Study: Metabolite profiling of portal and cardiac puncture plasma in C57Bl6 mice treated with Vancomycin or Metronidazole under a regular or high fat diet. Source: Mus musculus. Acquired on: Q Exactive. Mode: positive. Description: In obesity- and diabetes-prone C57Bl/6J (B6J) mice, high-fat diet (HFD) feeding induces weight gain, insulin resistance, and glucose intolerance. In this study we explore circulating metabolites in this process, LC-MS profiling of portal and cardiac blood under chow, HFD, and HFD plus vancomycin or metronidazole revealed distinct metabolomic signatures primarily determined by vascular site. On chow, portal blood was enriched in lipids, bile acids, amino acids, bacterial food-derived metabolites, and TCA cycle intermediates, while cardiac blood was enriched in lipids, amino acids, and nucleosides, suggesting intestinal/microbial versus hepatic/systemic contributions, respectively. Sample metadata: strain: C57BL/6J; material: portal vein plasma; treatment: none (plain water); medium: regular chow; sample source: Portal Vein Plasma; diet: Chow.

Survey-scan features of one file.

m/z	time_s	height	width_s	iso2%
644.268	461	3.9e5	3	-
176.893	461	3.2e5	4	-
342.858	461	3.1e5	4	-
364.798	461	2.9e5	3	-
480.342	461	2.4e5	3	-
174.895	461	2.4e6	4	-
580.275	461	4.6e5	4	-
464.199	461	4.3e5	3	-
426.819	461	3.1e5	5	-
214.848	461	6.2e5	4	-
444.791	461	4.7e5	4	-
510.780	461	2.5e5	4	-
190.911	462	2.4e6	6	18
380.771	462	5.3e5	3	-
360.829	462	3.8e5	5	-
212.850	462	2.9e6	4	-
358.832	462	1.3e6	4	-
296.811	462	5.6e5	4	-
694.673	462	3.4e5	3	-
612.711	462	2.8e5	3	-
464.733	462	2.5e5	2	-
778.633	462	2.1e5	3	-
774.210	462	2.1e5	3	-
252.044	462	8.0e5	5	13
626.687	462	7.1e5	3	-
294.841	462	6.7e5	4	-
610.713	462	4.7e5	3	-
79.989	462	3.5e5	4	-
453.734	462	3.1e5	3	-
794.608	462	2.6e5	2	-
464.700	462	1.9e5	3	-
542.728	462	2.3e6	3	60
374.806	462	2.0e6	3	36
690.250	462	6.2e5	3	26
710.647	462	4.8e5	2	-
528.752	462	4.8e5	3	-
210.881	462	3.0e5	4	-
462.763	462	2.7e5	2	-
112.895	462	1.9e5	4	-
442.793	463	1.3e6	4	-
132.101	463	1.1e6	5	-
526.754	463	9.7e5	4	-
560.289	463	8.4e5	2	-
628.685	463	4.0e5	3	-
712.645	463	3.6e5	2	-
86.096	463	7.0e5	2	-
126.920	463	3.5e5	4	-
546.724	463	3.3e5	3	-
642.251	463	1.7e6	3	15
730.243	463	1.3e6	3	28
726.212	463	5.5e5	3	38
586.324	463	3.5e5	3	-
254.159	463	3.8e5	4	-
702.212	463	2.3e5	3	-
714.269	464	3.6e5	3	21
184.072	464	5.2e5	5	-
279.936	464	3.6e5	3	-
556.276	464	2.6e5	4	-
86.096	464	1.2e6	2	-
130.122	464	1.0e6	5	-
618.252	464	8.7e5	3	17
630.309	464	7.5e5	4	8
548.369	464	4.6e5	5	-
363.897	464	2.4e5	3	-
131.090	464	2.1e5	4	-
130.085	465	5.1e5	2	-
520.296	465	2.1e5	4	-
584.309	465	1.5e6	4	-
666.252	465	6.4e5	4	-
261.926	465	5.3e5	3	-
728.228	465	2.4e5	3	-
195.976	465	2.4e6	4	14
223.971	465	1.3e6	3	-
247.127	465	3.3e5	4	-
345.887	465	2.4e5	2	-
644.268	465	1.1e6	3	-
330.109	465	2.9e5	3	-
130.085	466	6.2e5	1	-
130.049	466	1.3e6	3	-
566.317	466	9.1e5	4	-
180.002	466	7.2e5	4	-
207.997	466	6.0e5	3	-
245.952	466	3.7e5	3	-
645.271	466	3.5e5	4	-
104.070	466	3.2e5	3	-
650.278	466	2.6e5	3	-
84.044	466	2.5e5	4	-
548.308	466	1.1e6	4	12
102.054	466	8.7e5	4	-
628.294	467	5.6e5	3	-
145.169	467	2.2e5	4	-
130.586	467	2.0e5	2	-
581.279	467	2.5e5	3	-
282.117	468	2.8e5	3	-
532.334	468	2.6e5	3	-
532.277	468	2.2e5	4	-
580.275	468	6.5e5	3	-
376.205	468	3.6e5	3	-
316.209	468	3.4e5	3	-
144.981	468	2.0e5	2	-
246.168	468	1.2e6	5	-
130.086	468	7.5e5	3	-
150.112	468	6.1e5	3	-
626.278	468	5.3e5	3	-
315.098	468	2.2e5	3	-
181.961	468	1.9e5	3	-
146.117	468	1.9e5	3	-
602.279	469	5.8e5	7	-
128.106	469	4.3e5	5	-
610.303	469	2.8e5	3	-
247.172	469	2.2e5	4	-
151.096	469	2.1e5	5	-
564.302	469	2.0e5	2	-
502.325	469	3.0e5	2	-
150.013	469	1.9e5	3	-
106.049	469	3.0e6	2	-
165.987	469	3.6e5	3	-
130.082	470	3.2e5	4	-
508.337	470	7.4e5	4	-
561.291	470	3.2e5	2	-
599.434	470	2.1e5	5	-
465.283	470	5.2e5	5	-
510.389	470	3.9e5	4	-
777.980	470	2.9e5	1	-
270.579	470	2.1e5	3	-
124.082	471	8.4e5	5	-
478.326	471	6.8e5	2	-
88.039	471	2.6e5	1	-
126.136	471	2.2e5	14	-
500.347	471	3.0e5	3	-
318.189	472	2.2e5	3	-
124.333	472	2.0e5	4	-
586.305	472	5.5e5	6	-
765.980	472	2.8e5	2	-
391.281	472	2.6e5	28	-
540.362	472	4.9e5	3	-
245.148	472	3.1e5	4	-
120.101	473	1.3e6	2	-
508.373	473	6.8e5	3	-
758.562	473	3.0e5	9	-
556.276	473	2.1e5	5	-
587.308	473	2.0e5	3	-
116.106	473	2.0e5	4	-
187.021	473	2.1e5	21	-
102.127	474	2.4e6	6	-
580.240	474	2.7e5	4	38
482.321	474	2.5e6	4	-
90.054	474	2.8e6	1	-
84.911	474	1.1e6	2	-
90.976	474	4.0e5	17	-
483.325	475	6.5e5	4	-
86.908	475	4.2e5	5	-
84.911	475	1.0e6	2	-
316.209	476	2.3e5	3	-
102.127	476	2.9e6	3	-
532.277	476	1.4e6	4	-
516.303	476	1.1e6	5	-
520.277	476	6.8e5	3	-
421.256	476	2.1e5	4	-
504.303	476	5.1e5	4	-
492.213	477	8.4e5	4	4
120.101	477	6.8e5	3	-
629.346	477	3.8e5	4	17
313.033	477	2.7e5	3	-
245.047	477	2.4e5	3	-
149.992	477	9.5e5	3	7
84.911	477	7.5e5	2	-
520.314	477	5.9e5	3	9
356.075	477	5.4e5	3	-
165.966	477	3.1e5	3	-
615.367	477	2.0e5	2	-
134.018	477	2.5e6	3	-
482.357	477	2.4e6	3	5
348.067	477	2.2e6	6	-
370.049	477	3.2e5	6	48
102.127	478	2.7e6	1	-
202.117	478	2.6e6	6	-
504.339	478	8.1e5	3	5
214.084	478	2.4e5	5	-
506.261	478	7.6e5	3	8
138.054	479	1.5e6	1	-
490.287	479	8.8e5	3	-
550.287	479	2.1e5	3	-
468.305	479	2.1e6	4	4
534.313	479	2.3e5	3	-
512.332	479	6.0e5	4	5
114.091	480	1.1e6	1	-
131.117	480	4.5e5	3	-
126.091	480	3.4e5	1	-
355.279	480	2.1e6	4	2
178.143	480	2.2e5	3	-
176.010	481	5.2e5	3	9
487.295	481	4.1e5	4	-
474.288	481	2.7e5	6	-
304.173	481	9.9e5	3	3
143.153	481	5.0e5	53	-
106.086	481	3.4e5	4	-
160.036	481	3.2e5	4	-
114.091	482	2.7e6	3	-
171.184	482	7.8e5	81	-
270.108	482	4.6e5	3	8
429.243	482	3.0e5	4	-
165.099	482	2.3e5	3	-
143.117	483	2.3e6	4	-
126.091	483	1.4e6	4	-
90.054	483	8.6e5	2	-
334.257	483	1.1e6	4	-
254.134	483	5.7e5	4	-
233.677	483	3.5e5	4	-
167.633	483	3.3e5	3	-
134.044	484	3.8e5	7	-
788.920	484	2.3e5	5	-
217.103	484	2.1e5	13	-
204.675	484	4.2e5	3	-
418.294	484	2.3e5	4	-
87.055	484	2.1e5	4	-
264.124	484	2.0e5	3	-
100.111	484	2.0e5	26	-
354.136	484	6.2e5	3	5
177.024	484	3.5e5	4	-
155.042	485	7.2e5	3	-
625.331	485	3.1e5	3	-
391.120	485	2.5e5	3	-
614.340	485	2.4e5	4	-
192.997	485	2.2e5	3	-
171.016	485	2.0e5	3	-
120.002	485	5.0e5	4	-
636.322	485	2.4e5	3	-
655.300	485	2.0e5	3	-
76.039	486	2.3e6	4	-
346.007	486	4.4e5	6	-
647.313	486	4.2e5	3	-
427.801	486	2.4e5	4	-
658.304	486	1.9e5	3	-
76.075	486	1.9e6	1	-
175.082	486	2.0e5	3	-
427.300	487	6.1e5	5	-
90.054	487	8.9e5	4	-
496.301	487	5.6e5	8	-
348.745	487	2.8e5	4	-
146.979	487	2.7e5	26	-
102.127	488	2.9e6	2	-
173.077	488	3.0e5	16	-
110.026	490	2.9e5	3	-
77.079	490	6.5e5	3	-
101.070	490	3.6e5	1	-
509.309	490	2.7e5	4	-
418.294	490	2.1e5	3	-
239.147	491	2.0e5	26	-
102.127	491	3.0e6	3	-
245.087	491	3.4e5	4	-
171.061	491	2.2e5	4	-
222.987	491	2.2e5	5	-
534.292	491	2.0e5	5	-
171.075	492	4.6e5	4	-
131.052	492	2.0e6	4	8
488.164	492	1.6e6	3	6
84.044	492	1.5e6	2	-
244.585	492	1.2e6	3	-
167.021	492	1.1e6	4	9
526.120	492	5.4e5	4	20
272.206	492	4.9e5	7	-
467.230	492	2.8e5	3	-
265.098	492	2.2e5	3	-
207.013	492	1.1e6	4	-
315.125	492	9.0e5	3	-
101.070	492	8.6e5	3	-
148.073	492	8.5e5	4	-
359.088	492	4.2e5	5	-
170.055	492	3.5e5	3	-
168.005	492	3.3e5	3	-
527.139	492	3.3e5	4	-
203.113	492	2.1e5	4	-
219.096	492	7.2e5	4	-
103.130	492	2.3e5	28	-
191.039	493	2.2e6	5	-
337.107	493	4.3e5	4	-
132.053	493	2.2e5	3	-
128.070	493	2.0e5	23	-
203.138	493	5.9e5	4	-
161.091	493	5.6e5	4	-
183.073	493	4.1e5	3	-
510.146	493	3.5e5	4	-
358.205	493	4.0e5	3	-
269.693	493	3.6e5	3	-
117.067	494	2.8e5	3	-
70.065	494	2.2e6	3	-
171.148	494	9.4e5	12	-
124.086	494	2.0e5	5	-
138.052	495	5.0e5	3	-
160.033	495	4.7e5	3	-
506.204	495	2.9e5	3	-
137.070	495	2.4e6	1	-
240.100	495	1.4e6	4	-
512.332	495	3.5e5	4	-
146.117	495	3.3e5	4	-
475.198	495	2.1e5	3	-
247.165	495	1.2e6	10	-
382.116	495	1.2e6	3	5
151.096	495	4.3e5	26	-
413.320	495	4.0e5	4	-
192.571	495	2.6e5	3	-
240.179	495	2.0e5	7	-
180.571	496	8.4e5	3	-
398.090	496	1.7e6	4	12
220.018	496	1.4e6	6	-
518.315	496	8.0e5	10	-
719.261	496	7.0e5	3	12
222.015	496	5.3e5	5	-
207.164	496	3.8e5	4	-
449.128	496	2.3e5	4	-
102.127	497	2.7e6	5	-
139.020	497	1.7e6	3	4
169.031	497	1.5e6	3	6
210.057	497	4.6e5	3	-
227.083	497	4.5e5	3	-
217.128	497	4.3e5	3	-
121.064	497	3.0e5	3	-
191.101	498	2.0e5	3	-
218.047	498	1.9e5	4	-
392.254	499	4.8e5	2	-
245.178	500	3.9e5	3	-
243.181	500	1.2e6	3	-
106.110	500	1.3e6	4	-
207.205	500	1.1e6	2	-
90.976	501	1.9e5	6	-
148.113	501	2.3e5	2	-
365.113	502	1.6e6	4	-
116.106	502	2.6e5	5	-
199.155	503	2.2e5	5	-
540.327	503	1.4e6	6	-
144.981	503	4.8e5	58	-
193.149	503	2.6e5	3	-
357.294	503	2.1e6	3	-
162.136	503	1.1e6	3	-
139.122	503	4.1e5	135	-
179.151	504	5.7e5	3	-
102.127	504	3.0e6	9	-
276.142	504	3.7e5	3	-
182.114	504	3.5e5	4	-
101.059	504	2.1e5	1	-
385.289	504	1.5e6	4	-
161.129	504	1.2e6	3	-
540.829	504	6.6e5	5	-
135.101	504	2.8e5	5	-
136.047	505	1.6e6	1	-
132.101	505	3.1e5	7	-
297.142	505	3.6e5	6	-
132.070	505	1.2e6	2	-
132.068	505	3.2e5	4	-
375.713	506	1.7e6	4	-
750.416	506	2.9e5	3	-
163.122	506	6.0e5	5	-
228.006	506	2.8e5	13	-
140.995	506	8.1e5	13	-
678.330	506	4.2e5	3	-
114.066	507	4.6e5	6	-
141.982	507	2.6e5	11	-
133.073	507	2.9e6	3	-
416.194	507	2.3e6	3	-
547.264	507	7.4e5	3	-
205.081	507	4.6e5	3	-
234.000	507	3.5e5	3	-
161.968	507	3.0e5	12	-
185.988	507	2.8e5	14	-
496.336	507	2.4e5	9	-
307.107	507	2.4e5	3	-
525.282	507	2.4e5	3	-
90.054	507	1.8e6	3	-
176.040	507	4.5e5	4	-
131.533	507	3.1e5	9	-
518.314	507	2.0e5	8	-
145.954	508	4.0e5	12	-
347.147	508	1.0e6	5	-
173.200	508	3.8e5	52	-
333.758	508	2.5e5	4	-
100.075	508	2.3e5	51	-
152.021	508	1.9e5	7	-
143.958	508	7.7e5	12	-
126.054	508	2.2e5	12	-
186.980	508	1.9e6	13	15
180.571	508	1.1e6	4	-
139.987	508	7.1e5	13	-
334.183	508	2.0e5	3	-
492.207	508	2.0e5	4	-
172.058	509	7.3e5	4	-
111.020	509	3.3e5	12	-
513.186	509	3.2e5	4	-
142.990	509	2.8e5	9	-
491.204	509	8.6e5	4	-
132.530	509	2.1e5	3	-
719.261	509	2.0e5	3	-
190.117	509	3.1e5	4	-
133.079	510	2.7e6	1	-
132.101	510	2.5e5	5	-
189.122	510	1.1e6	4	-
583.400	510	3.8e5	4	-
257.201	510	2.2e6	4	-
403.300	510	2.4e5	6	-
198.084	511	2.0e6	3	-
